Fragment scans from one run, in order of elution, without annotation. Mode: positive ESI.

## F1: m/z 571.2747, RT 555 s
123.0420=100%, 123.0814=48%, 137.0578=72%, 181.0841=87%, 195.1005=42%, 197.0789=71%, 209.0788=63%, 237.1098=47%, 255.1222=50%, 267.1176=39%, 295.1533=50%, 311.1472=47%, 329.1572=63%, 569.3110=80%

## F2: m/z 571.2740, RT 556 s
123.0412=100%, 123.0814=50%, 137.0572=75%, 165.0529=45%, 181.0834=100%, 193.0837=45%, 195.1001=68%, 197.0787=76%, 237.1100=84%, 311.1488=45%, 323.1466=47%, 325.1645=45%, 329.1552=58%, 569.3118=87%

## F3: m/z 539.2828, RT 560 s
109.1012=57%, 123.0421=100%, 123.0815=46%, 137.0579=51%, 181.0851=47%, 195.0993=57%, 209.0789=43%, 223.0950=43%, 237.1101=82%, 251.1259=49%, 256.2656=50%, 279.1212=45%, 282.2806=94%, 295.1170=45%

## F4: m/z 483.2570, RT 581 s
123.0417=100%, 123.0806=62%, 124.0868=37%, 137.0564=43%, 181.0838=59%, 193.0840=37%, 195.0986=45%, 209.0785=41%, 223.0952=40%, 237.1117=71%, 251.1260=50%, 295.1519=40%, 481.2641=97%, 483.2560=39%

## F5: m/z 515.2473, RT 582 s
97.0646=45%, 121.1017=43%, 123.0414=100%, 123.0808=56%, 137.0570=56%, 137.0961=40%, 139.0764=36%, 181.0839=56%, 195.0996=40%, 197.0779=56%, 209.0796=56%, 237.1115=54%, 255.1197=65%, 513.2660=36%

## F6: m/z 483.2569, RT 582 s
123.0412=94%, 123.0808=60%, 124.0864=51%, 137.0579=42%, 137.0971=41%, 181.0845=48%, 195.0984=62%, 209.0785=49%, 223.0950=41%, 237.1098=82%, 251.1276=49%, 295.1532=48%, 481.2607=100%, 483.2544=42%

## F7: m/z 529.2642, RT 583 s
123.0423=95%, 123.0806=100%, 124.0851=34%, 137.0570=52%, 139.0744=36%, 181.0843=56%, 193.0833=38%, 195.1010=34%, 197.0795=47%, 209.0797=58%, 237.1095=47%, 255.1219=44%, 267.1216=58%, 529.2608=35%

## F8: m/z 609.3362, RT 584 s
123.0417=10%, 123.0807=13%, 181.0842=8%, 193.0842=7%, 195.1010=8%, 209.0785=13%, 211.0959=7%, 295.1508=9%, 311.1455=8%, 323.1469=10%, 325.1609=7%, 329.1567=7%, 607.3232=13%, 609.3396=100%

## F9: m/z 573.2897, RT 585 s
97.0656=50%, 123.0427=91%, 123.0803=61%, 137.0567=59%, 181.0842=86%, 195.1002=66%, 197.0788=78%, 237.1108=59%, 253.1407=43%, 255.1210=70%, 295.1526=49%, 311.1495=42%, 329.1575=100%, 571.4675=52%

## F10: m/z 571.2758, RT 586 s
123.0417=100%, 123.0805=79%, 137.0561=54%, 139.0759=35%, 181.0845=55%, 195.0990=44%, 197.0787=53%, 209.0777=44%, 237.1109=57%, 255.1193=33%, 295.1526=41%, 311.1492=39%, 329.1575=57%, 569.3151=80%

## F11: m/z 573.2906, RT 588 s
97.0652=45%, 123.0409=100%, 123.0806=91%, 137.0580=49%, 181.0831=70%, 195.0992=39%, 197.0791=60%, 209.0801=48%, 211.0947=35%, 237.1097=72%, 255.1211=76%, 311.1475=43%, 329.1584=84%, 571.4755=39%

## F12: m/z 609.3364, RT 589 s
97.0649=8%, 123.0414=15%, 123.0805=13%, 181.0838=9%, 193.0837=9%, 195.0992=9%, 197.0788=9%, 223.0947=8%, 237.1099=12%, 295.1520=14%, 311.1471=8%, 323.1486=8%, 607.3242=11%, 609.3396=100%

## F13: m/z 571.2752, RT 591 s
123.0421=100%, 123.0807=52%, 137.0576=50%, 181.0826=64%, 195.1004=47%, 209.0782=57%, 237.1100=40%, 251.1251=38%, 253.1055=36%, 255.1208=51%, 295.1541=38%, 325.1613=32%, 329.1592=61%, 569.3137=91%

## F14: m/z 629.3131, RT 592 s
97.0652=36%, 123.0414=100%, 123.0799=68%, 137.0578=69%, 181.0840=69%, 197.0784=56%, 209.0784=43%, 211.0946=41%, 237.1090=56%, 311.1469=63%, 323.1473=58%, 329.1591=100%, 627.3318=38%, 627.5309=43%

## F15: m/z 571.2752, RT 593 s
97.0658=39%, 123.0418=98%, 123.0812=68%, 137.0572=45%, 181.0835=57%, 197.0794=58%, 209.0787=74%, 237.1104=55%, 255.1234=41%, 267.1195=44%, 295.1506=39%, 311.1466=39%, 329.1559=77%, 569.3122=100%

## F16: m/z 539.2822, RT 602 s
123.0422=39%, 123.0798=66%, 124.0877=41%, 137.0947=24%, 181.0843=32%, 193.0842=22%, 195.0985=27%, 223.0940=27%, 235.1300=27%, 237.1102=46%, 251.1276=23%, 282.2793=100%, 295.1523=32%, 539.2805=25%

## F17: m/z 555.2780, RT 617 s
109.1016=36%, 123.0414=99%, 123.0805=100%, 124.0863=74%, 137.0575=49%, 137.0960=43%, 179.1033=45%, 181.0838=71%, 193.0846=44%, 195.0993=63%, 197.0795=37%, 237.1103=73%, 295.1518=44%, 553.2826=67%

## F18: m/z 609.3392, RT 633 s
97.0651=25%, 109.1014=15%, 113.0594=16%, 123.0414=26%, 123.0802=30%, 123.1172=15%, 124.0864=22%, 179.1053=18%, 195.1001=17%, 237.1106=18%, 295.1537=19%, 323.1478=18%, 329.1593=17%, 609.3394=100%

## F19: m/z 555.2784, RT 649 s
109.1006=31%, 113.0602=31%, 123.0419=49%, 123.0803=87%, 124.0863=100%, 137.0961=46%, 139.0759=29%, 179.0670=29%, 181.0848=44%, 195.0991=32%, 209.0796=30%, 237.1112=52%, 295.1528=33%, 553.2831=56%

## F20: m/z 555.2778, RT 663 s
97.0643=44%, 109.1010=33%, 123.0418=56%, 123.0809=91%, 124.0865=100%, 137.0954=36%, 139.0749=45%, 179.1052=40%, 181.0823=35%, 193.0846=32%, 195.1002=30%, 237.1108=50%, 295.1537=32%, 553.2853=84%

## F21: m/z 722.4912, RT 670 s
439.2055=17%, 495.2667=80%, 496.2713=26%, 497.2745=5%, 551.3279=100%, 552.3316=39%, 553.3378=8%, 607.3916=98%, 608.3940=43%, 609.3932=7%, 663.4542=66%, 664.4563=30%, 665.4600=8%, 685.4342=18%

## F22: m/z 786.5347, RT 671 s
122.0963=6%, 123.0421=7%, 124.0870=100%, 125.0900=7%, 197.0767=5%, 495.2660=31%, 496.2700=9%, 497.2726=5%, 551.3291=46%, 552.3347=12%, 607.3902=44%, 608.3936=18%, 663.4538=36%, 664.4591=20%

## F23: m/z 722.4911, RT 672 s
439.2029=19%, 495.2674=98%, 496.2685=29%, 497.2711=5%, 551.3293=100%, 552.3333=38%, 553.3340=6%, 607.3914=99%, 608.3956=36%, 609.3979=7%, 663.4540=63%, 664.4576=32%, 665.4610=7%, 685.4347=16%

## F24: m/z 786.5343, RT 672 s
123.0819=6%, 124.0868=100%, 125.0902=8%, 181.0834=5%, 425.2165=5%, 439.2042=3%, 495.2674=29%, 496.2679=10%, 551.3301=43%, 552.3355=14%, 607.3926=36%, 608.3946=19%, 663.4539=38%, 664.4556=16%

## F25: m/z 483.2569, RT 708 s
113.0605=16%, 123.0436=25%, 123.0807=38%, 124.0870=100%, 137.0584=18%, 163.1136=15%, 177.0914=17%, 179.1064=25%, 181.0860=21%, 223.0918=15%, 237.1110=50%, 295.1543=23%, 481.2609=64%, 483.2543=20%

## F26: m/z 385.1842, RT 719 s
121.0621=15%, 123.0413=40%, 123.0811=14%, 138.0642=13%, 165.0511=11%, 169.0883=11%, 179.1067=13%, 181.0848=15%, 183.0630=33%, 195.0993=15%, 197.0792=23%, 237.1107=16%, 255.1201=100%, 383.1994=11%

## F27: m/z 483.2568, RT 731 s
121.0625=33%, 123.0418=100%, 137.0557=37%, 179.0681=50%, 181.0823=40%, 193.0849=35%, 195.0988=41%, 223.0946=54%, 235.1302=38%, 237.1109=78%, 251.1270=37%, 295.1498=35%, 481.2593=86%, 483.2572=42%

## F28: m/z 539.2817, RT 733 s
123.0416=100%, 179.0678=32%, 181.0845=42%, 193.0837=50%, 195.0980=44%, 209.0779=32%, 221.1121=33%, 223.0950=43%, 237.1100=62%, 251.1256=30%, 282.2802=49%, 295.1505=60%, 537.2662=32%, 539.2795=35%

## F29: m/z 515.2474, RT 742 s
123.0415=100%, 137.0580=36%, 179.0692=29%, 181.0843=64%, 193.0820=31%, 195.0998=41%, 197.0780=48%, 209.0795=54%, 237.1106=55%, 255.1218=50%, 267.1220=25%, 295.1528=36%, 309.1683=25%, 513.2700=33%

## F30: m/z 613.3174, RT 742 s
123.0417=98%, 137.0573=70%, 181.0848=78%, 183.0624=37%, 195.0998=59%, 209.0792=55%, 237.1107=68%, 255.1222=57%, 295.1521=72%, 311.1481=84%, 323.1474=52%, 329.1578=100%, 341.1586=46%, 611.3344=41%

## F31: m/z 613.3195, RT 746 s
123.0416=100%, 137.0578=57%, 181.0837=57%, 197.0788=44%, 209.0802=43%, 237.1120=62%, 255.1230=64%, 295.1516=72%, 311.1462=74%, 323.1459=42%, 329.1589=99%, 341.1578=45%, 610.3455=41%, 611.3026=41%

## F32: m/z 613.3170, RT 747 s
123.0418=94%, 137.0570=54%, 179.0681=35%, 181.0842=86%, 195.1001=45%, 197.0812=37%, 209.0779=41%, 237.1105=60%, 255.1212=41%, 295.1521=69%, 311.1465=77%, 329.1588=100%, 341.1587=41%, 611.3414=35%

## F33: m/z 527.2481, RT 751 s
123.0415=100%, 137.0594=37%, 181.0831=44%, 193.0822=35%, 195.0984=34%, 197.0792=36%, 209.0785=80%, 223.0945=50%, 237.1115=51%, 251.1252=31%, 267.1212=54%, 283.1173=32%, 295.1544=37%, 525.2944=62%

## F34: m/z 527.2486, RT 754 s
123.0416=100%, 137.0564=36%, 181.0833=51%, 193.0844=27%, 195.0997=48%, 197.0779=40%, 207.0998=27%, 209.0778=61%, 223.0931=40%, 237.1099=53%, 251.1281=28%, 267.1216=36%, 295.1505=29%, 525.2859=56%

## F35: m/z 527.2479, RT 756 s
123.0418=100%, 137.0578=43%, 179.0691=34%, 181.0848=56%, 195.0999=44%, 197.0791=50%, 209.0808=82%, 223.0959=40%, 235.1313=27%, 237.1097=61%, 251.1261=35%, 267.1220=55%, 329.1580=28%, 525.2778=47%

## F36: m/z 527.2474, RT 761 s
123.0422=100%, 137.0589=44%, 181.0827=60%, 195.0986=59%, 197.0795=34%, 209.0808=85%, 223.0954=56%, 235.1324=36%, 237.1106=45%, 255.1229=37%, 267.1223=48%, 329.1594=33%, 525.2934=60%, 527.2471=35%

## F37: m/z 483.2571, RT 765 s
123.0414=100%, 179.0682=51%, 181.0835=70%, 193.0833=34%, 195.0988=62%, 209.0786=58%, 235.1316=47%, 237.1101=95%, 251.1247=32%, 255.1199=38%, 267.1179=35%, 295.1515=56%, 481.2629=58%, 483.2599=57%

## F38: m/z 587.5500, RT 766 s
123.0415=8%, 137.0568=7%, 181.0835=6%, 195.1002=4%, 197.0786=5%, 209.0783=6%, 223.0948=5%, 237.1097=5%, 255.1199=5%, 311.1486=4%, 329.1580=12%, 341.1571=3%, 585.4863=4%, 587.5488=100%

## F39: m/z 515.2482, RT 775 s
123.0419=100%, 137.0577=49%, 181.0836=51%, 183.0634=28%, 193.0831=26%, 197.0794=43%, 209.0804=36%, 223.0948=36%, 237.1089=42%, 251.1256=24%, 253.1043=27%, 255.1200=46%, 267.1205=38%, 295.1499=31%

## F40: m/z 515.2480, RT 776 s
123.0421=100%, 137.0582=33%, 179.0700=26%, 181.0856=55%, 195.0997=61%, 197.0795=44%, 209.0788=50%, 223.0952=25%, 237.1105=44%, 251.1268=36%, 255.1206=54%, 267.1218=29%, 295.1555=25%, 325.1666=28%

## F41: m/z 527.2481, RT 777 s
123.0420=100%, 137.0572=41%, 163.0726=32%, 181.0842=63%, 195.1010=38%, 197.0775=58%, 209.0790=93%, 223.0938=56%, 237.1108=44%, 255.1215=37%, 267.1191=55%, 283.1185=40%, 295.1525=35%, 525.2892=58%

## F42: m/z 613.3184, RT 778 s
123.0419=87%, 181.0840=77%, 195.0987=51%, 197.0799=61%, 209.0788=49%, 237.1110=72%, 255.1207=48%, 295.1536=56%, 311.1492=74%, 313.1633=39%, 323.1485=44%, 329.1576=100%, 610.3419=55%, 611.3451=44%

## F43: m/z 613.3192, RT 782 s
123.0420=86%, 137.0570=79%, 179.0681=58%, 181.0834=69%, 197.0778=45%, 209.0782=52%, 237.1124=57%, 255.1198=56%, 267.1212=45%, 311.1475=87%, 329.1587=100%, 341.1560=59%, 610.3475=67%, 611.3412=53%

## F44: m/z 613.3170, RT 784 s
123.0419=100%, 137.0581=59%, 181.0825=69%, 195.1005=45%, 209.0791=41%, 223.0951=42%, 237.1107=57%, 295.1509=48%, 311.1485=59%, 323.1490=42%, 329.1581=97%, 341.1580=52%, 610.3416=88%, 611.3415=63%

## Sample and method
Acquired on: maXis
Sample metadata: run type: blank; method: C18 RP-UHPLC, positive ESI, Bruker maXis Impact HD
Data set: feeding study
MassIVE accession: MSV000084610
